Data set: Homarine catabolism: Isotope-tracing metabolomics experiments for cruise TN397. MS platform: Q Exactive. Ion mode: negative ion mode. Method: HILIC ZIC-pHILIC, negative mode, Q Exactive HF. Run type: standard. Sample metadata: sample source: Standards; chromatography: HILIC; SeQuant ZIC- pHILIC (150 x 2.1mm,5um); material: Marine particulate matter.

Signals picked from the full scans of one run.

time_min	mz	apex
10.43	275.075	9.8e4
10.44	162.078	5.5e4
10.47	284.268	4.3e4
10.49	373.027	5.9e4
10.49	156.943	4.4e4
10.50	292.892	6.2e4
10.50	211.912	4.7e4
10.50	104.024	4.1e4
10.52	164.082	6.0e4
10.52	313.931	5.3e4
10.53	121.029	4.3e5
10.53	68.024	6.7e4
10.53	73.016	6.2e4
10.56	208.934	1.1e5
10.56	155.946	5.3e4
10.56	82.960	5.2e4
10.58	232.925	2.2e5
10.58	292.016	8.2e4
10.58	112.014	5.5e4
10.60	369.016	4.1e4
10.61	122.035	2.3e5
10.61	124.051	2.3e5
10.61	98.024	1.7e5
10.61	161.083	5.2e4
10.63	61.027	1.1e5
10.63	133.040	7.4e4
10.64	91.039	5.6e4
10.64	75.993	5.5e4
10.66	310.902	1.2e5
10.66	100.003	6.0e4
10.66	129.055	5.3e4
10.67	149.027	4.6e5
10.67	61.001	3.9e5
10.67	93.000	6.3e4
10.67	61.222	5.9e4
10.67	68.024	5.7e4
10.69	190.073	5.9e4
10.69	80.011	5.0e4
10.69	115.003	4.1e4
10.70	78.918	5.1e4
10.70	171.138	5.0e4
10.72	243.018	1.7e5
10.72	61.036	1.3e5
10.72	214.081	1.1e5
10.72	117.091	7.7e4
10.72	300.130	7.7e4
10.72	195.905	7.3e4
10.72	158.046	4.4e4
10.72	108.039	4.4e4
10.72	239.106	4.3e4
10.73	77.005	1.1e5
10.73	117.928	9.5e4
10.76	87.019	8.0e4
10.78	217.048	3.9e5
10.78	203.053	1.0e5
10.78	363.151	4.7e4
10.81	244.067	2.0e5
10.81	219.045	1.6e5
10.81	223.028	1.2e5
10.81	147.029	9.2e4
10.81	221.051	6.6e4
10.82	256.236	4.7e4
10.84	301.005	7.3e4
10.84	116.034	5.6e4
10.84	133.059	5.3e4
10.84	139.050	5.3e4
10.84	284.268	4.8e4
10.85	61.004	8.8e4
10.85	114.933	4.7e4
10.87	61.027	1.0e5
10.87	76.003	8.3e4
10.88	96.984	1.7e5
10.88	214.080	9.1e4
10.88	91.039	5.2e4
10.88	100.003	4.3e4
10.90	112.039	5.0e4
10.90	161.083	4.3e4
10.92	98.966	1.9e5
10.92	119.060	4.8e4
10.93	61.003	1.4e5
10.93	168.027	5.6e4
10.96	128.034	4.4e5
10.96	215.009	5.8e4
10.96	199.170	4.3e4
10.98	102.055	3.2e5
10.99	144.066	3.4e5
10.99	170.045	1.5e5
10.99	226.103	1.4e5
10.99	93.523	9.6e4
10.99	320.011	7.3e4
10.99	612.227	5.8e4
10.99	104.024	4.6e4
11.01	61.036	1.3e5
11.01	362.022	5.4e4
11.02	189.054	4.6e4
11.04	61.027	1.2e5
11.04	210.038	5.1e4
11.04	100.076	5.0e4
11.04	94.963	4.5e4
11.07	82.960	6.4e4
11.07	246.011	4.6e4
11.11	156.943	6.1e4
11.11	174.078	5.2e4
11.11	248.766	5.1e4
11.13	124.051	1.9e5
11.13	165.019	1.5e5
11.13	138.019	9.9e4
11.13	94.931	6.4e4
11.13	194.939	6.1e4
11.14	159.030	4.4e4
11.14	239.106	4.2e4
11.16	107.043	3.5e5
11.16	540.054	9.5e4
11.16	152.046	7.0e4
11.16	150.030	7.0e4
11.16	123.019	6.2e4
11.16	174.067	5.8e4
11.16	95.028	5.5e4
11.16	129.030	5.3e4
11.16	164.082	5.1e4
11.16	162.078	5.0e4
11.16	115.050	4.8e4
11.16	152.970	4.4e4
11.16	183.067	4.3e4
11.16	212.235	4.2e4
11.16	142.040	4.2e4
11.16	94.040	4.2e4
11.17	211.912	5.2e4
11.19	61.037	7.5e4
11.19	178.062	5.4e4
11.19	228.070	4.9e4
11.21	61.011	4.6e4
11.21	171.138	4.2e4
11.22	663.106	1.5e5
11.22	311.989	9.2e4
11.22	157.011	5.9e4
11.22	165.077	5.5e4
11.22	100.003	5.3e4
11.25	120.056	5.1e5
11.25	76.987	3.6e5
11.25	130.040	3.5e5
11.25	133.051	3.4e5
11.25	160.051	1.3e5
11.25	146.071	1.2e5
11.25	173.046	1.1e5
11.25	161.083	9.4e4
11.25	214.080	9.2e4
11.25	76.003	8.8e4
11.25	61.027	8.8e4
11.25	104.024	7.6e4
11.25	92.032	7.1e4
11.25	95.060	6.9e4
11.25	108.039	6.6e4
11.25	184.062	6.5e4
11.25	84.027	5.7e4
11.27	82.029	4.2e5
11.27	124.051	2.2e5
11.27	65.997	1.8e5
11.27	138.066	1.8e5
11.27	134.071	1.1e5
11.27	198.078	1.0e5
11.27	153.997	7.4e4
11.27	98.035	6.2e4
11.27	79.956	5.4e4
11.27	148.062	4.9e4
11.27	116.034	4.9e4
11.27	256.236	4.8e4
11.28	87.044	3.9e5
11.28	164.046	6.1e4
11.28	154.061	5.1e4
11.30	138.019	9.7e4
11.36	91.039	5.2e4
11.36	226.917	4.5e4
11.38	73.016	5.7e4
11.38	171.138	5.6e4
11.38	174.961	5.0e4
11.39	136.051	4.3e5
11.39	131.035	4.3e5
11.39	66.009	3.8e5
11.39	122.035	3.6e5
11.39	133.051	3.3e5
11.39	150.066	3.3e5
11.39	118.040	3.1e5
11.39	95.024	2.9e5
11.39	157.051	2.8e5
11.39	97.040	2.6e5
11.39	108.019	2.6e5
11.39	147.067	2.3e5
11.39	124.050	2.2e5
11.39	93.008	2.1e5
11.39	175.062	2.0e5
11.39	162.067	1.8e5
11.39	135.067	1.7e5
11.39	177.078	1.6e5
11.39	108.056	1.6e5
11.39	84.019	1.6e5
11.39	149.046	1.4e5
11.39	161.046	1.3e5
11.39	173.083	1.1e5
11.39	152.046	1.0e5
11.39	202.073	9.9e4
11.39	96.008	9.7e4
11.39	127.050	8.4e4
11.39	165.077	8.2e4
11.39	140.046	7.2e4
11.39	146.035	7.2e4
11.39	151.062	7.1e4
11.39	139.050	6.4e4
11.39	123.019	6.2e4
11.39	120.019	6.1e4
11.39	85.040	5.5e4
11.39	174.078	4.9e4
11.41	189.078	1.3e5
11.41	179.057	1.3e5
11.41	160.062	1.0e5
11.41	200.094	9.9e4
11.41	119.024	9.4e4
11.41	187.062	7.9e4
11.41	216.089	7.3e4
11.41	129.030	5.5e4
11.41	148.062	5.5e4
11.41	152.970	4.4e4
11.41	126.030	4.3e4
11.43	310.902	1.2e5
11.44	163.062	3.6e5
11.44	159.067	2.9e5
11.44	122.035	2.9e5
11.44	171.067	2.6e5
11.44	186.078	2.5e5
11.44	90.009	2.3e5
11.44	121.040	1.8e5
11.44	172.062	1.2e5
11.44	190.073	1.1e5
11.44	119.060	9.6e4
11.44	162.078	7.3e4
11.44	98.035	6.8e4
11.44	156.056	6.5e4
11.44	174.067	5.2e4
11.44	95.028	4.7e4
11.44	191.057	4.6e4
11.46	90.970	5.1e5
11.47	194.905	3.1e5
11.47	292.892	5.5e4
11.49	232.925	2.0e5
11.49	174.954	2.0e5
11.49	235.953	1.0e5
11.49	155.946	8.2e4
11.50	61.001	4.1e5
11.52	173.957	2.8e5
11.54	194.939	5.2e4
11.54	201.078	4.4e4
11.57	98.006	3.3e5
11.58	158.046	5.7e4
11.58	165.077	5.5e4
11.58	225.089	5.4e4
11.58	140.046	4.9e4
11.60	228.081	1.9e5
11.60	164.046	4.5e4
11.61	172.062	1.2e5
11.61	214.081	9.9e4
11.61	107.037	6.8e4
11.61	104.024	6.2e4
11.61	146.035	6.1e4
11.61	184.062	5.9e4
11.61	200.094	5.8e4
11.61	183.067	5.1e4
11.63	157.061	1.7e5
11.63	94.004	4.6e4
11.64	61.017	4.0e5
11.64	61.027	9.7e4
11.64	93.020	4.2e4
11.66	158.016	4.2e4
11.69	93.045	4.5e4
11.69	148.062	4.3e4
11.69	191.093	4.1e4
11.71	226.916	4.1e4
11.74	200.041	5.0e4
11.75	182.043	8.9e4
11.75	195.905	6.4e4
11.75	116.071	6.3e4
11.77	142.050	8.4e4
11.79	91.039	5.0e4
11.80	80.011	6.9e4
11.80	78.918	5.2e4
11.80	151.062	4.6e4
11.82	76.003	7.3e4
11.82	166.061	5.7e4
11.83	61.005	6.9e4
11.83	68.024	5.5e4
11.85	174.078	5.0e4
11.85	117.045	5.0e4
11.85	184.062	4.9e4
11.85	162.078	4.7e4
11.85	146.054	4.5e4
11.85	130.050	4.1e4
11.87	135.067	7.6e4
11.88	165.077	4.4e4
11.90	196.022	6.0e4
11.91	348.006	4.9e4
11.93	61.036	1.0e5
11.93	194.939	5.2e4
11.94	112.039	4.2e5
11.94	86.516	1.8e5
11.94	144.974	4.8e4
11.96	164.046	6.9e4
11.96	216.089	6.6e4
11.96	183.067	6.1e4
11.97	85.028	4.2e5
11.97	98.024	2.8e5
12.00	124.050	1.8e5
12.02	96.976	5.1e5
12.02	61.004	7.8e4
12.03	100.985	1.5e5
12.03	174.067	4.6e4
12.03	129.030	4.3e4
12.05	102.055	2.2e5
12.08	61.222	4.6e4
12.10	124.051	2.1e5
12.10	166.062	6.0e4
12.10	225.089	5.3e4
12.11	122.035	2.4e5
12.11	160.051	6.9e4
12.11	210.078	6.4e4
12.11	191.093	5.7e4
12.11	156.056	4.6e4
12.14	61.001	4.1e5
12.14	150.937	5.9e4
12.14	84.027	5.0e4
12.14	180.958	4.5e4
12.14	193.073	4.4e4
12.17	82.960	5.6e4
12.17	93.000	5.3e4
12.19	212.938	4.4e4
12.20	61.027	8.7e4
12.22	104.024	6.5e4
12.22	292.892	5.7e4
12.22	150.030	5.0e4
12.23	174.040	2.2e5
12.23	134.960	1.6e5
12.23	156.943	7.2e4
12.23	191.093	4.1e4
12.26	152.970	6.8e4
12.26	195.905	6.0e4
12.28	662.103	9.6e4
12.28	213.074	9.1e4
12.28	61.222	5.6e4
12.28	225.089	4.9e4
12.30	91.039	5.4e4
12.30	94.931	5.4e4
12.30	110.024	4.1e4
12.31	61.017	3.8e5
12.31	207.977	6.9e4
12.31	179.057	6.7e4
12.31	115.050	4.7e4
12.31	134.046	4.2e4
12.33	122.035	2.9e5
12.33	178.061	4.1e4
12.34	61.037	7.6e4
12.34	189.979	6.0e4
12.34	61.009	4.1e4
12.36	117.018	1.9e5
12.36	558.064	1.2e5
12.37	150.970	4.8e4
12.40	98.966	2.2e5
12.40	162.078	4.5e4
12.42	116.034	5.5e4
12.42	95.060	4.5e4
12.42	184.062	4.4e4
12.42	78.958	4.2e4
12.45	76.987	1.8e5
12.45	94.004	6.0e4
12.47	66.008	2.4e5
12.47	104.024	5.4e4
12.48	172.976	4.4e4
12.50	96.019	5.4e4
12.51	61.036	9.3e4
12.51	93.000	4.9e4
12.53	237.055	1.2e5
12.56	211.912	6.8e4
12.56	82.960	6.6e4
12.59	61.998	1.2e5
12.59	161.083	8.5e4
12.59	216.089	6.9e4
12.59	133.059	6.3e4
12.59	110.024	5.6e4
12.59	112.014	5.6e4
12.59	142.040	4.8e4
12.59	148.112	4.5e4
12.62	94.040	6.2e4
12.62	150.030	5.7e4
12.62	162.078	5.1e4
12.64	213.074	1.1e5
12.66	302.534	2.8e5
12.69	214.080	1.2e5
12.70	205.159	7.0e4
12.70	166.062	6.8e4
12.72	121.051	2.9e5
12.72	221.060	2.3e5
12.74	214.081	1.1e5
12.74	135.067	7.3e4
